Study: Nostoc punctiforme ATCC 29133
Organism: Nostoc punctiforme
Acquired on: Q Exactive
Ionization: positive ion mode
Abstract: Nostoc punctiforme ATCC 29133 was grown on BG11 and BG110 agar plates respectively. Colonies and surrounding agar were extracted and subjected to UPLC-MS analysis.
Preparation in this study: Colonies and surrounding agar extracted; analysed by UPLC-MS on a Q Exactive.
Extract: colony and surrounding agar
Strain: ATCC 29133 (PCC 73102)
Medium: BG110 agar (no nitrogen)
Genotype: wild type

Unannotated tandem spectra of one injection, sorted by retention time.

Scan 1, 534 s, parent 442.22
#1 107.9670|155
#2 130.0497|324
#3 137.1071|208
#4 149.1070|123
#5 172.0602|32
#6 205.1331|97
#7 253.1540|140
#8 271.1644|1000
#9 272.1671|152
#10 378.1998|35
#11 382.1959|90
#12 406.1960|30
#13 418.8192|97
#14 424.2063|192
#15 425.2117|62
#16 442.2169|220

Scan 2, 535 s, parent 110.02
#1 56.9655|146
#2 77.9991|33
#3 79.0184|187
#4 86.0066|40
#5 87.0045|1000
#6 88.0046|85
#7 88.0235|226
#8 96.0097|201
#9 97.0098|126

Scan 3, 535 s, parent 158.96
#1 55.9351|118
#2 88.9689|55
#3 113.9642|47
#4 128.9506|206
#5 135.9452|163
#6 146.9610|81
#7 153.9556|65
#8 157.0833|1000

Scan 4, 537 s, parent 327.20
#1 89.0601|148
#2 98.9845|1000
#3 116.9949|39
#4 133.0858|69
#5 174.9918|113

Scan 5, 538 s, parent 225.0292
#1 86.0605|36
#2 101.9501|658
#3 113.9638|114
#4 117.9800|56
#5 119.9604|457
#6 124.0871|50
#7 125.0709|81
#8 131.9741|124
#9 137.9708|902
#10 141.9584|55
#11 142.9760|64
#12 149.0231|53
#13 155.9820|515
#14 159.9688|135
#15 160.9866|500
#16 177.9561|87
#17 178.9973|305
#18 179.9552|39
#19 185.0779|118
#20 200.9720|32
#21 207.1852|1000
#22 208.1883|145

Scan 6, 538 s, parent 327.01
#1 89.0601|109
#2 98.9844|1000
#3 116.9948|44
#4 133.0857|53
#5 174.9918|131

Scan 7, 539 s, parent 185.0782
#1 55.9351|110
#2 71.0862|46
#3 84.9601|792
#4 88.0219|112
#5 90.9483|51
#6 92.0457|43
#7 98.9845|51
#8 101.9501|901
#9 102.9705|114
#10 105.9348|59
#11 113.9638|324
#12 116.9718|48
#13 117.9797|103
#14 119.9607|342
#15 125.9863|46
#16 128.9508|56
#17 131.9741|110
#18 135.9451|47
#19 137.9708|157
#20 159.9688|54
#21 163.9398|104
#22 185.0782|1000

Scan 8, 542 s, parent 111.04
#1 56.9655|144
#2 79.0183|199
#3 86.0066|35
#4 87.0044|1000
#5 88.0045|113
#6 88.0235|224
#7 89.0023|40
#8 96.0097|248
#9 97.0098|130
#10 98.0075|46

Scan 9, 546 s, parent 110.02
#1 56.9655|121
#2 77.9992|68
#3 79.0183|213
#4 87.0044|1000
#5 88.0046|106
#6 88.0235|162
#7 96.0096|135
#8 97.0098|101

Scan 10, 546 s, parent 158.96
#1 55.9351|134
#2 88.9689|56
#3 107.9508|44
#4 128.9505|244
#5 135.9449|122
#6 146.9617|82
#7 153.9556|60
#8 157.0832|1000

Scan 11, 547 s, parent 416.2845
#1 89.0602|1000
#2 90.0637|35
#3 107.9671|263
#4 133.0858|459
#5 164.9304|30

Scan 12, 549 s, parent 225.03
#1 101.9501|441
#2 113.9637|56
#3 119.9604|302
#4 124.0868|46
#5 125.0710|60
#6 131.9741|64
#7 137.9708|491
#8 141.9585|51
#9 142.9761|103
#10 149.0229|41
#11 155.9822|265
#12 159.9689|136
#13 160.9866|756
#14 161.9692|53
#15 177.9559|61
#16 178.9972|396
#17 185.0780|466
#18 200.9719|59
#19 207.1851|1000
#20 208.1883|145

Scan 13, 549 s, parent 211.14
#1 86.0968|55
#2 150.0659|126
#3 168.0764|1000
#4 169.0802|82
#5 211.1437|147

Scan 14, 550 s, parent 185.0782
#1 55.9351|30
#2 55.9946|18
#3 59.0501|23
#4 84.9603|280
#5 88.0220|35
#6 92.0393|22
#7 98.9846|34
#8 101.9502|419
#9 105.9347|22
#10 113.9637|118
#11 117.9798|29
#12 119.9603|104
#13 133.0241|25
#14 142.9081|23
#15 176.9982|23
#16 185.0783|1000

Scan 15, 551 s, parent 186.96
#1 84.9602|115
#2 88.0223|102
#3 105.9349|67
#4 128.9505|71
#5 163.9402|70
#6 181.9518|42
#7 185.0781|1000

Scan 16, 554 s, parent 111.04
#1 56.9655|160
#2 77.9991|38
#3 79.0183|182
#4 86.0069|35
#5 87.0044|1000
#6 88.0047|117
#7 88.0236|231
#8 89.0025|44
#9 96.0096|246
#10 97.0099|134
#11 98.0075|59

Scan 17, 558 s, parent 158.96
#1 55.9352|132
#2 128.9507|262
#3 135.9452|121
#4 146.9611|78
#5 153.9554|63
#6 157.0833|1000

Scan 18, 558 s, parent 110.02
#1 56.9655|161
#2 77.9991|33
#3 79.0184|196
#4 86.0067|59
#5 87.0045|1000
#6 88.0046|118
#7 88.0235|234
#8 96.0097|205
#9 97.0098|148

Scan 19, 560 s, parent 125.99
#1 81.0148|36
#2 81.0704|43
#3 83.0609|49
#4 84.0154|102
#5 84.0448|47
#6 84.9601|242
#7 90.0201|61
#8 93.0206|93
#9 102.9704|32
#10 124.0870|1000

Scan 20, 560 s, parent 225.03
#1 101.9501|340
#2 113.9638|35
#3 119.9605|229
#4 124.0870|42
#5 125.0709|43
#6 131.9743|38
#7 137.9708|265
#8 141.9584|48
#9 142.9760|84
#10 155.9827|113
#11 159.9689|77
#12 160.9866|445
#13 177.9559|37
#14 178.9972|251
#15 185.0781|814
#16 200.9724|48
#17 207.1852|1000
#18 208.1886|149

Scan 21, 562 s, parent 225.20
#1 101.9501|320
#2 113.9639|34
#3 119.9604|206
#4 124.0870|33
#5 125.0709|46
#6 131.9743|31
#7 137.9708|212
#8 141.9583|41
#9 142.9760|75
#10 155.9827|89
#11 159.9688|76
#12 160.9866|427
#13 161.9691|33
#14 177.9558|33
#15 178.9972|217
#16 185.0781|889
#17 186.0818|38
#18 200.9721|39
#19 207.1851|1000
#20 208.1886|157

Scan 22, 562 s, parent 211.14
#1 86.0968|47
#2 150.0659|122
#3 168.0764|1000
#4 169.0802|95
#5 211.1436|108

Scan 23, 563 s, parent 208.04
#1 84.9601|693
#2 87.0444|57
#3 89.0600|38
#4 102.9704|236
#5 120.9808|224
#6 124.0869|30
#7 125.9861|150
#8 138.9911|47
#9 143.9965|495
#10 148.0865|40
#11 149.0705|47
#12 150.0658|259
#13 155.9766|47
#14 162.0069|92
#15 167.0125|32
#16 168.0763|1000

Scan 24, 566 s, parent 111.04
#1 56.9655|156
#2 77.9992|48
#3 79.0183|175
#4 87.0045|1000
#5 88.0047|127
#6 88.0235|239
#7 89.0024|54
#8 96.0096|198
#9 97.0098|172
#10 98.0075|62

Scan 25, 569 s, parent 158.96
#1 55.9352|116
#2 59.0499|94
#3 88.9688|60
#4 114.9715|30
#5 128.9508|255
#6 135.9452|135
#7 146.9606|120
#8 153.9556|71
#9 157.0833|1000

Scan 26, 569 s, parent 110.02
#1 56.9655|112
#2 77.9991|36
#3 79.0183|170
#4 86.0067|40
#5 87.0044|1000
#6 88.0045|94
#7 88.0235|164
#8 96.0097|208
#9 97.0099|130

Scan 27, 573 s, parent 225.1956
#1 101.9501|194
#2 119.9605|109
#3 137.9709|109
#4 160.9867|79
#5 178.9974|43
#6 185.0782|487
#7 207.1852|1000
#8 208.1887|153
#9 225.1957|326

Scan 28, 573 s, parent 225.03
#1 101.9502|126
#2 119.9605|82
#3 137.9709|80
#4 142.9760|31
#5 155.9833|34
#6 159.9688|33
#7 160.9868|141
#8 178.9974|73
#9 185.0782|1000
#10 207.1853|833
#11 208.1886|116

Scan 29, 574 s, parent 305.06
#1 84.9601|320
#2 102.9706|125
#3 113.0599|61
#4 120.9809|102
#5 142.9479|316
#6 161.0119|339
#7 175.9761|68
#8 179.0225|88
#9 185.0781|217
#10 191.0586|114
#11 218.0329|110
#12 219.0535|1000
#13 220.0574|71
#14 235.0260|97
#15 236.0438|328
#16 237.0644|236
#17 254.0538|92
#18 264.0385|976
#19 265.0416|76
#20 282.0490|630
#21 283.0518|62
#22 303.1398|68

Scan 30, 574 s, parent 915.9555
#1 167.0813|66
#2 189.1226|58
#3 194.1281|67
#4 195.1125|80
#5 237.1343|134
#6 244.0923|103
#7 254.1605|312
#8 286.1756|97
#9 309.1184|52
#10 323.1706|66
#11 337.1971|52
#12 354.2230|59
#13 365.1920|222
#14 382.2174|103
#15 396.2225|72
#16 570.3337|54
#17 650.3595|58
#18 667.3875|1000
#19 668.3914|422
#20 669.3975|100
#21 778.4188|68
#22 795.4470|56
